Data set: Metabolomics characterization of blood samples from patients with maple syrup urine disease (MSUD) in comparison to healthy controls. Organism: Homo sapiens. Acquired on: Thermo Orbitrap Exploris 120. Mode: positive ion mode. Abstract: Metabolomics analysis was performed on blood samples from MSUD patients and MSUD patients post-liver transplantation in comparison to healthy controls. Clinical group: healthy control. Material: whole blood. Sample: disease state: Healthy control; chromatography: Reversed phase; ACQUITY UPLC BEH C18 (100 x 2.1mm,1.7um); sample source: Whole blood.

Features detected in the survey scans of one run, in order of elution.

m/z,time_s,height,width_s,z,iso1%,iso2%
386.3264,121,1.4e5,7,-,-,-
384.2745,121,1.4e6,5,1,23,-
99.0139,121,6.9e5,2,-,-,-
282.9104,121,5.0e5,13,-,-,-
130.5218,121,4.8e5,16,-,-,-
118.5279,121,4.5e5,17,-,-,-
337.1047,121,4.1e5,4,-,-,-
450.2172,121,3.2e5,4,-,-,-
426.2616,121,3.2e5,3,-,-,-
314.2689,121,1.8e5,8,-,-,-
389.2299,121,1.4e6,5,1,24,-
167.0703,121,5.6e5,4,-,-,-
301.2161,121,3.8e5,8,1,27,-
299.2581,121,3.2e5,4,-,-,-
90.0084,121,3.1e5,2,-,-,-
94.0452,121,2.9e5,16,-,-,-
281.2475,121,2.5e5,6,-,-,-
369.1824,121,2.3e5,4,-,-,-
506.2641,121,2.0e5,4,-,-,-
353.0786,121,1.9e5,5,-,-,-
406.2950,121,1.4e5,5,-,-,-
526.2931,121,1.4e6,4,1,30,-
568.3400,121,1.1e6,4,1,34,-
414.2404,121,7.7e5,3,1,33,-
111.5221,121,5.9e5,8,-,-,-
110.5205,121,5.8e5,17,-,-,-
386.2091,121,2.4e5,3,-,-,-
370.2952,121,2.3e5,6,-,-,-
436.3056,121,2.2e5,8,-,-,-
419.2493,121,2.0e5,8,-,-,-
132.0769,121,1.4e5,15,-,-,-
422.1859,121,1.3e5,3,-,-,-
109.0226,122,1.4e6,18,-,-,-
331.2267,122,7.6e5,4,1,18,-
97.5145,122,6.3e5,17,-,-,-
394.2951,122,4.7e5,4,-,-,-
90.5070,122,4.1e5,7,-,-,-
406.7479,122,3.9e5,5,2,42,-
68.9935,122,2.1e5,14,-,-,-
387.2139,122,2.0e5,8,-,-,-
227.1241,122,1.9e5,2,-,-,-
138.9954,122,1.9e5,11,-,-,-
287.8888,122,1.7e5,10,-,-,-
408.2744,122,1.7e5,5,-,-,-
420.7637,122,1.4e5,9,-,-,-
431.7478,122,1.4e5,8,-,-,-
181.9882,122,1.4e5,6,-,-,-
224.9885,122,1.4e5,8,-,-,-
241.8838,122,1.3e5,5,-,-,-
442.3527,122,1.3e5,5,-,-,-
223.9884,122,1.1e6,18,-,-,-
131.5336,122,9.4e5,11,-,-,-
413.3092,122,5.1e5,5,-,-,-
356.3160,122,4.8e5,5,-,-,-
290.6096,122,2.4e5,3,-,-,-
441.1885,122,2.3e5,22,-,-,-
399.7638,122,2.3e5,6,-,-,-
403.1882,122,2.0e5,8,-,-,-
438.3214,122,2.0e5,8,-,-,-
540.4990,122,2.0e5,2,-,-,-
311.6330,122,1.7e5,3,-,-,-
349.1775,122,1.7e5,8,-,-,-
328.9154,122,1.6e5,5,-,-,-
399.1931,122,1.6e5,5,-,-,-
108.0231,122,1.6e5,4,-,-,-
415.3251,122,1.5e5,7,-,-,-
400.3421,122,1.5e5,9,-,-,-
209.0129,122,1.3e5,8,-,-,-
357.1827,122,1.3e5,3,-,-,-
139.9633,122,1.3e5,11,-,-,-
130.5334,122,9.5e5,16,-,-,-
159.9692,122,7.4e5,11,-,-,-
372.3108,122,6.8e5,8,-,-,-
205.0171,122,5.5e5,11,-,-,-
344.2795,122,5.5e5,4,1,28,-
132.5313,122,4.5e5,8,-,-,-
183.9885,122,3.4e5,11,-,-,-
382.2717,122,2.7e5,3,-,-,-
152.9949,122,2.5e5,17,-,-,-
371.2192,122,2.4e5,4,-,-,-
407.7560,122,1.7e5,9,-,-,-
109.5243,122,1.5e5,8,-,-,-
291.1955,122,1.3e5,3,-,-,-
99.0139,123,5.9e5,3,-,-,-
209.1536,123,5.1e5,7,-,-,-
512.3347,123,2.7e5,3,-,-,-
163.9905,123,1.9e5,12,-,-,-
200.9724,123,1.9e5,16,-,-,-
255.2319,123,1.5e5,4,-,-,-
370.3316,123,4.2e5,5,1,28,-
418.7479,123,4.0e5,9,-,-,-
207.0175,123,3.5e5,8,-,-,-
274.6252,123,2.8e5,4,2,30,-
413.2298,123,1.6e5,7,-,-,-
132.0353,123,1.3e5,9,-,-,-
278.6096,123,1.4e6,3,2,22,-
299.6331,123,9.9e5,3,2,34,-
452.2773,123,3.7e5,4,-,-,-
414.2273,123,3.0e5,3,1,39,-
114.0167,123,1.3e5,3,-,-,-
566.3219,124,1.1e6,3,1,36,-
582.2959,124,8.8e5,3,1,29,-
442.2589,124,8.8e5,4,1,27,21
524.2749,124,7.2e5,4,1,29,-
180.9898,124,3.9e5,11,-,-,-
570.3557,124,3.6e5,5,1,38,-
342.3002,124,3.6e5,6,1,22,-
516.3064,124,3.3e5,4,-,-,-
540.2490,124,3.1e5,4,1,39,-
364.2846,124,2.9e5,4,-,-,-
532.2801,124,2.8e5,3,-,-,-
556.2123,124,2.7e5,3,-,-,-
362.2690,124,2.1e5,4,-,-,-
299.1228,124,1.7e5,2,-,-,-
429.2037,124,1.6e5,6,-,-,-
378.2427,124,1.4e5,6,-,-,-
197.1536,124,1.3e5,6,-,-,-
598.2594,124,1.3e5,2,-,-,-
431.2193,124,1.3e5,6,-,-,-
528.3087,124,9.9e5,4,1,34,-
112.5198,124,2.4e5,6,-,-,-
435.1568,124,2.4e5,4,-,-,-
828.5175,124,1.3e5,7,-,-,-
209.9460,124,1.3e5,12,-,-,-
538.2759,124,1.3e5,3,-,-,-
139.9880,124,6.5e5,10,-,-,-
141.9834,124,2.5e5,9,-,-,-
266.6096,124,2.5e5,3,-,-,-
140.9958,124,2.4e5,12,-,-,-
574.2593,124,2.2e5,4,-,-,-
646.4740,124,1.4e5,3,-,-,-
373.3142,125,1.9e5,7,-,-,-
286.6354,125,1.5e5,3,-,-,-
291.6174,125,1.3e5,4,-,-,-
267.1720,125,1.1e6,4,1,14,-
235.1693,125,3.5e5,4,-,-,-
312.2298,125,3.4e5,4,-,-,-
514.3952,125,3.2e5,4,-,-,-
602.4477,125,1.6e5,3,-,-,-
382.3315,125,1.5e5,4,-,-,-
303.2318,125,1.4e5,6,-,-,-
308.1463,125,1.4e5,4,-,-,-
224.0117,125,1.3e5,12,-,-,-
550.2906,125,1.3e5,5,-,-,-
547.2995,125,3.0e5,2,2,41,-
219.1954,125,2.2e5,4,-,-,-
578.3933,125,2.0e5,3,-,-,-
143.9589,125,1.6e5,11,-,-,-
642.2471,125,1.5e5,4,-,-,-
99.0138,126,4.5e5,2,-,-,-
382.3163,126,3.4e5,4,-,-,-
470.3688,126,3.3e5,4,1,25,-
388.2118,126,2.8e5,4,-,-,-
426.3426,126,3.9e5,4,1,23,-
226.0121,126,2.1e5,11,-,-,-
365.1359,126,3.4e5,4,-,-,-
537.3798,126,2.2e5,3,-,-,-
322.2952,126,1.9e5,4,-,-,-
559.3926,126,1.5e5,2,2,68,-
306.2639,126,1.3e6,4,1,17,-
186.9810,126,1.0e6,12,-,-,-
334.2953,126,3.0e5,4,1,21,-
515.3666,126,2.8e5,2,2,42,-
309.2424,126,2.1e5,12,-,-,-
381.1099,126,2.0e5,4,-,-,-
248.6820,126,2.0e5,5,-,-,-
338.2901,126,1.8e5,4,-,-,-
366.3213,126,1.5e5,4,-,-,-
289.2373,126,1.4e5,2,-,-,-
837.6040,126,1.3e5,8,-,-,-
294.2639,126,1.3e5,4,-,-,-
482.3243,127,1.3e6,4,1,21,-
365.2088,127,4.6e5,8,1,23,-
820.5261,127,3.0e5,11,1,54,-
389.2087,127,2.8e5,4,1,23,-
368.2795,127,2.0e5,4,-,-,-
185.9889,127,1.6e5,11,-,-,-
520.2809,127,1.5e5,3,-,-,-
327.2530,127,1.5e5,4,-,-,-
433.2349,127,1.3e5,6,-,-,-
396.3108,127,4.4e5,4,1,23,-
493.3533,127,3.2e5,4,2,49,-
440.3371,127,2.1e5,10,-,-,-
798.5404,127,1.3e5,9,-,-,-
471.3402,127,4.4e5,2,2,57,-
449.3270,127,4.1e5,3,2,59,-
444.3086,127,1.3e6,4,1,25,-
406.2800,127,2.2e5,4,-,-,-
434.2078,127,1.6e5,3,-,-,-
421.2326,128,4.0e5,4,1,23,-
437.2065,128,2.7e5,3,-,-,-
836.6005,128,2.5e5,12,-,-,-
427.3138,128,3.0e5,3,2,46,-
99.0139,128,2.8e5,3,-,-,-
792.5695,128,2.2e5,3,1,29,-
812.5421,128,1.9e5,16,-,-,-
149.0233,128,1.7e5,3,-,-,-
508.3400,128,1.3e5,5,-,-,-
101.0712,128,1.5e6,11,-,-,-
279.1591,128,3.5e5,4,-,-,-
